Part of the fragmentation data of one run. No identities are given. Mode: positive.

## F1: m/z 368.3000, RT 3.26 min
198.1627 36
282.7808 5
290.2221 19
292.3660 6
294.2954 12
305.3360 12
309.2932 13
310.0226 15
310.9167 20
322.2160 13
323.2334 21
325.1296 6
327.1626 37
336.0969 9
340.1241 5
350.2718 100
351.2808 16
359.4305 7

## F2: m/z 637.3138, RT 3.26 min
202.0745 2
337.0256 5
393.0895 14
469.1257 3
525.1851 33
581.2481 100
637.3115 15

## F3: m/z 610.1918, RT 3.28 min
125.9976 6
143.0644 5
149.0463 42
167.0574 21
197.1140 5
221.0864 54
225.0435 8
239.0973 48
281.0542 15
285.0126 85
299.0654 58
322.9145 6
344.9793 16
355.0735 100
368.1107 6
400.9891 22
415.0399 11
419.0009 21

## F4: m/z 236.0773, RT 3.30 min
124.0878 71
189.8837 74
212.2483 40
212.8995 100
213.8493 51
218.1545 37
218.2019 99
219.0495 100
225.0155 36
227.9264 46

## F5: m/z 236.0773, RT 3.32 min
121.0117 8
124.1556 3
136.0849 4
153.1634 5
163.1544 3
165.2080 8
173.1818 2
174.1548 4
175.1939 3
191.1946 8
194.0023 6
195.0155 8
201.0665 3
208.1674 10
217.2174 4
218.2203 100
219.0838 82

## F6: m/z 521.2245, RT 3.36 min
405.3037 6
417.1116 12
431.8943 15
436.0745 9
448.4331 12
461.5129 8
462.2785 7
463.1619 26
477.1029 8
478.1587 9
480.2977 7
484.4532 11
492.9916 16
499.6532 9
502.4603 22
503.2888 60
504.2927 100
505.0712 9

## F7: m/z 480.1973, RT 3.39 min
322.0992 3
393.2661 4
395.0770 5
425.3928 3
451.2387 12
462.5050 11
463.1776 100
464.0522 3
471.9662 2

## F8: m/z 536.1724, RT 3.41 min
149.0464 47
167.0573 21
221.0869 10
223.0662 9
225.0451 2
239.0978 8
281.0543 41
299.0649 100
341.0224 6
344.9799 22
355.0713 3
359.0314 18
415.0410 53
503.1164 2

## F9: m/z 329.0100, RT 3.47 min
99.0841 2
175.0071 12
177.0563 4
187.1808 3
245.1511 3
251.0005 51
253.0598 100
268.2723 4
269.2136 4
283.2757 2
284.3144 2
297.3107 2
311.2075 10
319.2560 2

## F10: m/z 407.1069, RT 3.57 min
117.0111 10
147.0220 6
165.0324 3
175.0176 2
177.0329 11
177.0705 2
231.0800 2
239.0480 3
275.0117 2
293.0249 2
295.1310 2
313.1231 3
321.0307 9
351.0426 40
375.0792 2
377.0927 6
379.1452 2
407.1061 100

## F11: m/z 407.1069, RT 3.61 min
173.1224 3
177.0734 9
239.1620 10
291.2622 4
313.2294 4
321.1078 4
329.0762 2
351.1174 100
352.2857 2
362.4458 6
363.3514 5
366.1464 3
375.1708 15
377.1012 12
389.1266 28
390.2635 3
392.8784 4
398.3395 2

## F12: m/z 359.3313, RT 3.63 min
172.0730 3
211.1010 6
270.9736 5
273.9648 5
287.3546 9
296.2008 68
299.0598 9
300.1808 3
305.3451 3
312.9586 3
314.2430 100
315.2277 3
318.1468 3
331.2995 4
341.2312 39
342.1423 19
343.1082 8
351.1945 5

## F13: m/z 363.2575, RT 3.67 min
149.0078 36
180.2343 3
213.0312 3
234.1169 3
247.1212 100
250.2056 5
265.1260 29
299.2157 4
304.0652 4
316.1502 13
327.3377 6
331.3300 3
332.0577 3
345.1606 40
346.1410 16
346.9049 4
354.2741 7
355.2676 3

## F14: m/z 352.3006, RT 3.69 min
123.1154 11
159.1437 16
164.0747 14
169.1922 10
246.2729 16
278.1927 13
282.3417 34
289.2406 57
290.2314 12
294.2613 78
295.3038 16
307.2844 32
309.2839 11
316.2775 20
320.2741 25
334.2177 100
335.1949 69
336.2353 14

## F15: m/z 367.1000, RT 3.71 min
233.2188 4
291.2818 2
307.1934 4
308.9886 100
322.2144 3
339.2691 2
340.1169 43
349.1058 22
350.1200 4

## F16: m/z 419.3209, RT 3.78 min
126.9862 100
177.0279 13
227.1966 15
275.1591 98
277.2822 28
293.1815 71
299.3205 14
323.9708 12
359.2126 28
363.2542 12
373.9182 17
375.3885 15
384.3576 14
390.4381 24
401.2327 26
402.2478 16
403.3427 12
409.4687 41

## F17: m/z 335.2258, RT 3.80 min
105.9704 2
121.0298 4
128.9548 3
149.0247 22
163.9334 2
187.0679 2
317.2622 100
333.2213 2

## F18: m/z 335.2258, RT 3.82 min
149.0588 27
205.0249 48
219.1012 2
223.1115 29
233.2432 4
272.1489 2
275.9174 3
289.2603 6
290.0537 3
292.8836 5
303.2725 3
307.3060 7
317.2146 100
318.2289 13
319.1030 2
322.1774 3

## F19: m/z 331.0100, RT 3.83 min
98.9853 100
108.0456 45
149.0263 3
174.9950 13
176.9909 34
223.7489 3
253.0002 8
310.7086 4

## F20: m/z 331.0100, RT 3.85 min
108.0987 3
174.9560 7
177.0662 10
178.0143 5
185.1290 3
203.1793 7
251.2271 3
252.9921 100
255.0499 50
271.2231 4
275.2374 3
287.0797 3
299.1526 4
300.7024 3
303.2702 3
313.2716 27
314.1575 18
322.1487 8

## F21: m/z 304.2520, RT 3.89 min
109.1000 16
135.9841 11
147.0259 10
189.1902 18
200.0212 17
203.0551 10
215.2423 29
216.0698 18
219.0043 42
228.1920 9
244.9222 10
258.1375 11
261.7850 14
272.1230 10
277.1756 16
286.1923 100
287.1478 51
288.0305 27

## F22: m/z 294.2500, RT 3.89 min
139.1128 2
165.1288 3
179.1454 5
231.2131 2
249.2238 17
259.2079 8
277.2190 100

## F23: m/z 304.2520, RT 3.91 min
121.1043 6
123.1083 13
179.0488 13
183.0532 13
214.0429 7
215.1614 36
216.2030 5
227.1938 10
232.2715 8
240.1771 6
245.0784 22
258.2856 31
261.2538 5
268.9824 27
286.1700 100
287.1063 69
295.0228 7

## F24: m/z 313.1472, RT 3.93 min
128.9715 5
137.0998 10
149.0867 6
195.1011 7
203.1226 4
205.0824 14
211.0019 7
217.2520 4
227.1233 6
229.2314 8
267.2658 10
270.0489 7
271.1501 8
277.1412 5
281.1320 14
285.3016 7
295.1908 100
296.0636 16

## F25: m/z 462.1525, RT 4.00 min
211.0088 2
295.2670 3
350.0592 4
351.2086 3
370.3548 3
387.1699 4
399.2517 6
404.4400 3
407.1431 8
409.3959 2
417.1664 3
418.1858 13
420.7086 4
428.2808 4
440.2481 3
444.0221 18
445.1918 100
453.8860 5

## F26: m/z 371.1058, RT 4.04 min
129.0141 7
147.0376 6
241.1001 11
259.1372 28
329.0637 4
353.1020 7
355.0406 100

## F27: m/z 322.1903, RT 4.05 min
135.1050 9
175.0054 9
247.1867 12
251.0367 46
295.0265 45
304.0268 100
305.0315 22
305.2997 10
320.0333 10

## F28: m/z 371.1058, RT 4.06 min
129.0393 10
147.1241 8
241.1626 13
259.1205 37
311.2021 2
326.3547 3
329.1049 4
353.2138 9
354.0510 3
355.0919 100

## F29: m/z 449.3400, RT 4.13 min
192.1294 3
291.2712 3
337.0823 5
359.3310 5
364.3237 5
372.9835 4
378.1913 3
393.0992 100
393.9414 5
396.2175 5
404.8110 5
406.9784 6
423.8055 3
426.9935 4
431.1935 19
432.0634 15
433.2589 5
440.7758 5

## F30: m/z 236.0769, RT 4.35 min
120.1053 14
124.0875 26
129.1023 12
154.8312 14
179.1092 25
189.8826 100
212.8989 78
213.8503 25
222.8966 22
227.9276 92

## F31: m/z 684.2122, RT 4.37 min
267.1291 2
341.0346 16
355.1264 17
429.1391 100
430.1404 3
632.5642 4
640.3306 2
651.1683 2
665.9202 3
666.7141 5
667.3589 2
672.0533 3
674.9432 3
676.2591 2

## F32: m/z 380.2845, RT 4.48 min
195.1560 3
264.1948 2
278.9528 2
296.0177 3
334.2623 6
335.3300 100
336.2133 4
348.1632 3
349.0167 2
358.1899 3
362.2773 23
363.1867 22
364.1800 4
371.3264 4

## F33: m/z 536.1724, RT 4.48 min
97.8592 2
142.9906 2
149.0463 42
167.0571 23
221.0872 7
223.0664 9
225.0467 3
239.0973 7
281.0542 48
299.0647 100
341.0219 3
344.9799 23
359.0323 16
359.1756 3
376.7840 2
415.0408 51
503.1079 4
528.8393 2

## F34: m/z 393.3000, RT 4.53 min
155.0127 3
162.1009 2
175.0159 2
185.9317 2
212.9471 2
239.0484 7
260.2121 2
318.7728 2
328.3266 3
330.1887 2
337.0267 100
338.0316 7
342.3175 2
363.2481 3
368.8964 3
393.2987 7

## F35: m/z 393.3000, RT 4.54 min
149.1451 4
155.1237 7
201.1677 4
204.0967 3
222.2270 4
223.2309 8
239.2427 7
259.1925 5
267.0220 3
280.2092 7
281.2986 14
333.2432 7
337.0683 100
338.1649 8
340.2501 4
366.1645 5
375.1993 28
376.2450 12

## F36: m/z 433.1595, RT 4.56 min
98.9853 6
133.1024 1
147.1183 9
151.0171 1
159.0816 1
161.1338 1
163.0169 1
189.1657 2
208.9553 1
210.9520 1
215.1451 2
223.0540 3
226.9891 1
244.9999 16
279.1171 3
321.0318 6
377.0952 11
433.1584 100

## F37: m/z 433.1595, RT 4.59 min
159.0923 3
187.0518 3
209.0301 3
215.0931 10
223.0050 12
244.9550 10
271.2140 2
279.0796 29
320.9931 60
321.7809 4
322.9760 12
335.2995 4
370.0769 2
377.0843 100
378.1586 4
388.3434 4
415.2410 5

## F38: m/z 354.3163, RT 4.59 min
91.0153 3
103.0765 100
119.0714 8
163.1359 4
166.9765 3
209.9456 3
263.0780 3
274.2720 3
285.0128 57
330.9229 12
331.9157 4
337.0037 3

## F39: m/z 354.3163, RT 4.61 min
103.0371 100
125.0867 3
175.0796 51
222.9231 3
242.1069 3
245.2462 4
266.9750 38
285.0547 6
295.2446 4
299.0253 3
309.1906 3
310.3205 6
322.9109 6
325.1928 3
331.6671 6
336.2446 32
337.2542 56
345.7602 4

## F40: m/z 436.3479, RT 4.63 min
181.8746 2
211.0132 4
229.0678 4
321.9746 3
323.0436 11
324.0838 5
324.8529 18
326.7925 3
364.0222 2
378.2905 2
379.1794 3
380.1069 4
391.2364 100
392.2071 2
418.3259 9
419.3254 7
420.3283 2
425.2453 2

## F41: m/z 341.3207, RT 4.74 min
212.0607 10
227.2789 5
237.1618 5
269.2707 51
276.1835 5
278.1981 32
282.3269 9
285.1265 11
286.3443 6
296.3406 28
297.2781 7
299.2719 15
300.0099 5
309.2023 8
313.1803 8
323.2462 100
324.2458 12
325.1659 22

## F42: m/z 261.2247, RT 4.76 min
109.1333 2
135.0770 6
147.1405 3
149.0471 15
153.1310 2
161.0711 9
163.1034 12
173.1349 3
177.2285 6
187.1202 4
201.2105 3
215.1293 3
233.2241 4
243.2389 100
244.0538 3

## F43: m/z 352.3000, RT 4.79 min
113.1406 75
261.7928 90
268.7662 93
285.8470 100

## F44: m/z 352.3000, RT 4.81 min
97.0642 15
238.1704 47
271.1234 15
276.1745 9
282.1670 22
286.1074 9
289.1855 53
293.2415 20
294.3065 79
306.7177 16
307.3489 30
309.2966 16
317.2196 13
318.0434 10
325.2556 21
330.9028 13
334.1782 100
335.3521 56

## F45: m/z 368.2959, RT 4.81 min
131.9002 6
141.8348 8
143.9913 6
262.9154 7
262.9893 8
273.1194 8
327.0812 100

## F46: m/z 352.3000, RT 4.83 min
182.1512 6
222.2152 18
226.1786 11
230.1533 8
238.1798 13
267.0816 6
278.2061 7
282.3124 25
285.9429 6
289.2861 32
294.2166 22
307.3381 38
317.2418 6
320.3703 8
323.9801 13
325.0566 6
334.3081 100
335.3606 50

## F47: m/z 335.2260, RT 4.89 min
149.1101 16
195.0987 10
205.1363 18
223.1180 31
243.2155 17
251.0800 14
271.1769 20
273.0514 10
277.2686 16
279.1269 47
290.2347 29
291.0370 9
292.1345 9
303.0988 10
308.0190 19
317.1547 100
318.2691 36
329.1834 7

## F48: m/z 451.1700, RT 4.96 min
198.9975 11
244.9392 100
395.0839 73
395.7111 4
433.2750 3

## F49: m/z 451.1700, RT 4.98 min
198.9665 12
244.9561 100
394.1465 3
395.0912 75
433.1488 3

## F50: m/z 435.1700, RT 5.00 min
215.2000 5
216.1762 11
223.0944 8
224.0109 8
225.1119 6
245.0417 12
245.9807 7
247.0825 8
279.1305 14
280.1142 32
281.1017 20
321.0533 28
322.0585 28
323.0215 31
377.1336 23
378.1051 100
379.0964 86
390.2894 4

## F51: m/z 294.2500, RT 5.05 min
249.2240 7
259.2084 7
277.2192 100

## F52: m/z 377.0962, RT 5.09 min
159.1522 3
181.0584 3
215.0603 7
223.1006 10
279.0566 32
320.9488 100
321.7295 2
345.1896 7
359.1387 8

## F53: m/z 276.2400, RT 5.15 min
135.0496 4
149.1927 5
161.1870 6
175.2018 7
177.1562 2
241.2351 27
258.2088 15
259.1971 100
259.9563 2

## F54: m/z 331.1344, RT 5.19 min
83.0694 9
101.0715 3
175.0167 68
181.0258 6
227.0453 9
231.0653 38
253.0236 2
275.0949 100
313.2228 3

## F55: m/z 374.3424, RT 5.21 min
244.2823 7
247.1506 9
255.2014 33
270.9923 21
276.3096 8
284.3457 6
293.1828 15
294.1931 6
311.2556 86
319.2122 14
329.0675 100
331.2542 12
339.2825 8
344.7125 11
352.1997 7
356.3167 61
357.2728 43
358.1306 26

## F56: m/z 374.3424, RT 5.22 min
190.9417 11
265.1896 10
275.2791 12
283.1391 12
286.1264 11
293.3120 13
295.2159 8
305.1169 12
310.3227 14
311.2383 100
318.9999 11
319.7639 7
329.1052 82
339.3383 15
356.3409 74
357.3328 43
358.0910 30
360.2526 12

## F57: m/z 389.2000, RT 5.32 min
175.0168 3
176.0203 3
233.0860 2
277.0767 4
331.1354 3
332.1374 29
333.1396 100
389.2029 38

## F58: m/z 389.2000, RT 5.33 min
331.1523 19
332.1517 83
333.1004 100
333.7119 3

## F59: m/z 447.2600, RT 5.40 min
289.2350 9
307.3569 8
377.3988 8
387.2255 53
388.1851 100
389.1237 6
402.2162 9
403.1059 5
413.2612 4
415.2206 4
416.3403 3
418.9406 6
428.7613 5
429.4028 21
430.3811 12
431.2245 59
437.3439 4
438.3437 9

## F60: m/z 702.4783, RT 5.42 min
316.2628 100
397.3848 24
414.3803 18
418.5144 17
473.1883 18
517.1950 40
531.3024 23
586.4478 19
600.0771 40
618.9985 27
639.4716 26
643.0887 27
656.5583 33
667.2840 28
671.2218 23
684.4833 72
685.5148 88
694.0005 33

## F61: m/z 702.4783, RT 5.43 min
298.2755 52
316.2634 64
390.4786 29
437.4615 25
501.7595 20
545.3569 23
552.9256 35
597.4721 29
617.5649 26
618.8646 20
638.5372 18
642.1929 27
660.3467 21
665.7825 17
676.6999 24
684.4099 43
685.4604 100
686.0989 23

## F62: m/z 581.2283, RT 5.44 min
116.9693 23
195.0381 100
337.0284 3
393.0898 4
469.1229 2
525.1863 13
563.3372 5

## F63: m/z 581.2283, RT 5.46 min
194.9448 100
525.2000 41
563.2659 14
564.1974 2

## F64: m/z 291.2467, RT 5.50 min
89.0961 3
147.1902 4
151.1435 5
185.1892 6
191.1843 3
207.2137 4
217.1754 4
222.1393 3
231.2517 5
245.2230 29
247.1079 3
253.2301 3
259.2882 5
263.2263 7
273.2007 100
274.2247 47
283.3266 8
286.9479 8

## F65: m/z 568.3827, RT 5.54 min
182.1753 100
239.2675 5
358.2942 5
482.4732 8
483.0840 17
483.8637 5
505.6817 4
508.2809 7
510.3427 5
515.4620 9
528.9352 7
536.2992 10
538.0164 5
544.3576 6
550.3801 34
551.2828 35
552.1899 5
559.9588 19

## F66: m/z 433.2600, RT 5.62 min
98.9854 34
147.1185 21
189.1657 4
208.9553 4
210.9526 5
215.1456 3
223.0544 6
245.0003 40
279.1180 6
321.0321 14
331.1342 43
332.1378 100
377.0959 28
387.1976 10
388.2011 85

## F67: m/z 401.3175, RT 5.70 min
267.0732 24
287.1965 17
296.2784 13
300.1080 16
301.2270 30
309.2178 13
314.3293 39
324.1907 13
327.0981 15
338.2127 29
356.2557 35
369.1765 62
371.4573 22
373.2698 17
383.2856 100
384.0833 24
385.2274 18
392.3718 15

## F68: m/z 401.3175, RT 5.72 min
229.1719 20
259.0740 15
266.2561 15
277.7501 16
285.2675 15
297.2923 17
298.3337 17
299.3443 16
301.2040 13
337.3128 21
338.3179 14
356.2047 21
357.0722 13
365.4157 22
369.3078 41
383.1756 100
384.1963 50
385.1454 36

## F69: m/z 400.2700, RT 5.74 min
188.1795 6
200.0901 7
255.2323 13
267.2129 16
297.2655 17
299.1169 40
300.1551 100
316.1948 8
323.1104 71
325.2328 5
337.3112 43
340.2571 9
354.1732 7
355.2563 47
368.2574 66
382.1083 36
383.0463 31
391.4819 10

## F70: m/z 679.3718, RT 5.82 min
229.7670 10
282.0872 15
353.2919 11
412.1377 9
441.1992 14
464.2353 13
593.3604 11
594.2709 7
595.1216 8
623.3786 14
628.3126 9
647.5667 17
651.4609 17
661.3643 38
662.5045 100
664.0346 9
670.3601 11
673.9934 22

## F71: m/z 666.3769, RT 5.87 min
223.0547 3
271.2076 3
279.1168 8
311.2962 2
335.1800 10
433.1561 4
453.1272 6
509.1895 39
565.2540 13
621.3160 100

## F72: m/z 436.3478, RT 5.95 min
228.9941 4
323.0078 5
323.8993 4
324.9796 9
347.7682 2
362.2003 3
363.9313 2
380.2114 7
385.7299 7
390.3489 4
391.2684 100
404.2380 5
415.6833 4
418.1833 15
419.2564 16
420.2207 7
426.7798 2
427.9884 16

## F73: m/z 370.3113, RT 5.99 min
222.0258 9
284.9973 14
298.2782 11
306.3554 13
307.2515 11
311.3013 9
312.2874 17
313.1705 17
324.3630 9
325.2804 56
327.1460 11
328.1214 22
329.0680 55
338.1523 12
352.3517 94
353.2783 100
355.0917 10
364.3551 10

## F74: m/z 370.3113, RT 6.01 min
223.0893 21
225.2602 15
227.1773 11
242.8693 17
297.2217 15
307.1034 18
311.1270 13
312.2606 46
318.2630 14
325.2290 70
327.1228 31
328.1619 36
329.1140 52
338.2386 35
339.1423 29
352.3163 100
353.2412 75
355.0376 21

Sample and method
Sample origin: Mus musculus
Acquired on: LTQ Orbitrap Velos
Preparation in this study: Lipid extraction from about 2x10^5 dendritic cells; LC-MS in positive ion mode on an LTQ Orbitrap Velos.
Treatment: mock inoculum
Time: 8 h
Method: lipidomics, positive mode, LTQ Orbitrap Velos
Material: dendritic cells
Title: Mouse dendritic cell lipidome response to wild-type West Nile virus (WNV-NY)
